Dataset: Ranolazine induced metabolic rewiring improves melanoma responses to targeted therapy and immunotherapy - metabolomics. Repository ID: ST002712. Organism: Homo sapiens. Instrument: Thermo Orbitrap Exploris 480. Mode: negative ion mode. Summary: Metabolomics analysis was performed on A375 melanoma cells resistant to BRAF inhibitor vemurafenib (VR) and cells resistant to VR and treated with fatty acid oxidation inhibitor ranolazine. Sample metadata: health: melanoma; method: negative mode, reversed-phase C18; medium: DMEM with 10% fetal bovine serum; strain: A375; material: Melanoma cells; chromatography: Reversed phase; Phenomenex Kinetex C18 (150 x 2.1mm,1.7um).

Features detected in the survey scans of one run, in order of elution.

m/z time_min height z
773.974 0.74 1.1e5 -
731.992 0.74 2.8e5 -
836.976 0.74 2.7e5 -
712.963 0.74 2.5e5 -
115.076 0.74 2.0e5 -
814.975 0.74 1.7e5 -
536.933 0.74 1.5e5 -
644.939 0.74 1.5e5 -
87.045 0.74 1.5e5 -
876.969 0.74 1.3e5 -
888.990 0.75 5.0e5 -
732.971 0.75 1.7e5 -
802.014 0.75 1.3e5 -
614.950 0.75 1.3e5 -
568.965 0.75 1.2e5 -
148.044 0.75 1.9e5 -
635.974 0.75 1.2e5 -
567.986 0.76 2.2e5 -
601.979 0.76 2.1e5 -
859.969 0.76 1.3e5 -
622.106 0.76 1.2e5 -
679.010 0.76 1.2e5 -
822.984 0.76 1.1e5 -
227.400 0.76 6.0e5 -
830.948 0.76 3.5e5 -
740.958 0.76 2.8e5 -
458.100 0.76 2.8e5 -
582.980 0.76 2.2e5 -
791.982 0.76 2.0e5 -
553.012 0.76 1.7e5 -
621.947 0.76 1.6e5 -
649.028 0.76 1.5e5 -
691.492 0.76 1.4e5 -
731.033 0.76 1.4e5 -
546.980 0.76 1.2e5 -
715.453 0.76 1.2e5 -
114.020 0.76 1.2e5 -
690.949 0.76 1.1e5 -
591.025 0.77 7.2e5 -
696.989 0.77 5.2e5 1
628.966 0.77 4.4e5 -
844.964 0.77 4.0e5 -
912.951 0.77 3.3e5 -
480.991 0.77 3.3e5 -
778.992 0.77 3.3e5 1
524.996 0.77 2.9e5 -
918.980 0.77 2.4e5 -
702.970 0.77 2.4e5 -
822.961 0.77 2.3e5 -
493.994 0.77 2.3e5 -
695.963 0.77 2.3e5 -
615.995 0.77 2.3e5 -
736.965 0.77 2.2e5 -
332.003 0.77 2.0e5 -
688.973 0.77 1.9e5 -
562.994 0.77 1.7e5 -
658.976 0.77 1.5e5 -
567.028 0.77 1.5e5 -
789.946 0.77 1.5e5 -
562.936 0.77 1.4e5 -
496.010 0.77 1.4e5 -
404.998 0.77 1.4e5 -
818.968 0.77 1.3e5 -
606.998 0.77 1.2e5 -
740.979 0.77 1.2e5 -
385.008 0.77 1.0e5 -
209.008 0.77 7.6e4 -
316.984 0.77 5.0e5 -
748.945 0.77 4.7e5 -
658.955 0.77 4.1e5 -
926.967 0.77 3.5e5 -
764.977 0.77 2.9e5 -
494.949 0.77 2.9e5 -
777.966 0.77 2.2e5 -
884.957 0.77 2.2e5 -
825.975 0.77 2.1e5 -
721.959 0.77 1.8e5 -
113.993 0.77 1.6e5 -
846.922 0.77 1.4e5 -
662.471 0.77 1.3e5 -
657.976 0.77 1.3e5 -
900.931 0.77 1.2e5 -
384.972 0.77 1.2e5 -
320.971 0.77 1.2e5 -
500.977 0.77 1.0e5 -
908.918 0.77 8.2e4 -
680.958 0.78 6.0e5 -
360.989 0.78 4.5e5 -
661.970 0.78 4.2e5 -
709.979 0.78 3.5e5 -
586.974 0.78 3.2e5 1
649.989 0.78 3.2e5 2
627.976 0.78 3.1e5 1
668.978 0.78 3.0e5 1
755.953 0.78 2.9e5 -
743.972 0.78 2.1e5 -
278.986 0.78 2.0e5 -
837.955 0.78 1.8e5 -
750.981 0.78 1.7e5 -
860.995 0.78 1.6e5 -
707.944 0.78 1.6e5 -
647.972 0.78 1.5e5 -
641.943 0.78 1.5e5 -
816.932 0.78 1.4e5 -
824.940 0.78 1.3e5 -
648.951 0.78 1.3e5 -
609.489 0.78 1.3e5 -
760.926 0.78 1.3e5 -
928.925 0.78 1.2e5 -
594.990 0.78 1.2e5 -
950.928 0.78 1.1e5 -
602.977 0.78 9.6e4 -
590.968 0.78 6.0e5 1
762.961 0.78 5.9e5 1
546.962 0.78 5.8e5 -
600.971 0.78 5.7e5 -
398.987 0.78 5.7e5 -
672.971 0.78 5.1e5 -
579.966 0.78 4.7e5 1
442.993 0.78 4.4e5 -
577.010 0.78 4.4e5 -
682.974 0.78 3.8e5 1
654.962 0.78 3.4e5 -
620.966 0.78 3.4e5 2
599.962 0.78 3.1e5 -
613.960 0.78 3.0e5 -
802.954 0.78 2.9e5 1
538.964 0.78 2.7e5 -
510.025 0.78 2.6e5 -
510.980 0.78 2.6e5 -
784.973 0.78 2.3e5 -
720.950 0.78 2.3e5 -
674.929 0.78 2.1e5 -
898.935 0.78 2.0e5 -
545.973 0.78 1.9e5 -
682.944 0.78 1.8e5 -
854.909 0.78 1.8e5 -
142.996 0.78 1.8e5 -
838.935 0.78 1.7e5 -
764.920 0.78 1.7e5 -
592.983 0.78 1.7e5 -
587.953 0.78 1.7e5 -
606.970 0.78 1.7e5 -
871.948 0.78 1.7e5 -
479.978 0.78 1.6e5 -
767.934 0.78 1.6e5 -
626.948 0.78 1.5e5 -
744.952 0.78 1.5e5 -
741.937 0.78 1.4e5 -
936.912 0.78 1.4e5 -
635.962 0.78 1.4e5 -
952.943 0.78 1.3e5 -
756.932 0.78 1.3e5 -
655.463 0.78 1.1e5 -
693.946 0.78 1.1e5 -
856.925 0.78 1.1e5 -
780.951 0.78 1.1e5 -
487.001 0.78 1.0e5 -
429.023 0.78 9.0e4 -
508.964 0.79 3.7e5 -
633.956 0.79 3.0e5 -
428.977 0.79 2.7e5 -
640.964 0.79 2.4e5 -
572.959 0.79 2.3e5 -
674.957 0.79 2.2e5 -
616.944 0.79 2.0e5 -
704.919 0.79 1.8e5 -
662.948 0.79 1.7e5 -
591.947 0.79 1.6e5 -
868.925 0.79 1.6e5 -
870.941 0.79 1.6e5 -
639.956 0.79 1.5e5 -
606.953 0.79 1.5e5 -
689.953 0.79 1.4e5 -
565.951 0.79 1.3e5 -
677.943 0.79 1.2e5 -
826.916 0.79 1.0e5 -
652.945 0.79 9.8e4 -
630.959 0.79 2.7e5 -
681.964 0.79 2.6e5 -
346.974 0.79 2.3e5 -
264.016 0.79 2.1e5 -
669.957 0.79 2.0e5 -
681.936 0.79 1.7e5 -
696.931 0.79 1.7e5 -
703.950 0.79 1.5e5 -
480.933 0.79 1.2e5 -
580.945 0.79 1.1e5 -
97.041 0.79 2.9e5 -
673.950 0.79 2.6e5 -
532.947 0.79 2.0e5 -
668.958 0.79 1.9e5 -
592.954 0.79 1.6e5 -
647.954 0.79 1.1e5 -
715.931 0.79 1.1e5 -
654.921 0.79 1.1e5 -
127.051 0.79 9.9e4 -
659.935 0.79 9.8e4 -
840.893 0.79 7.9e4 -
426.961 0.80 3.2e5 -
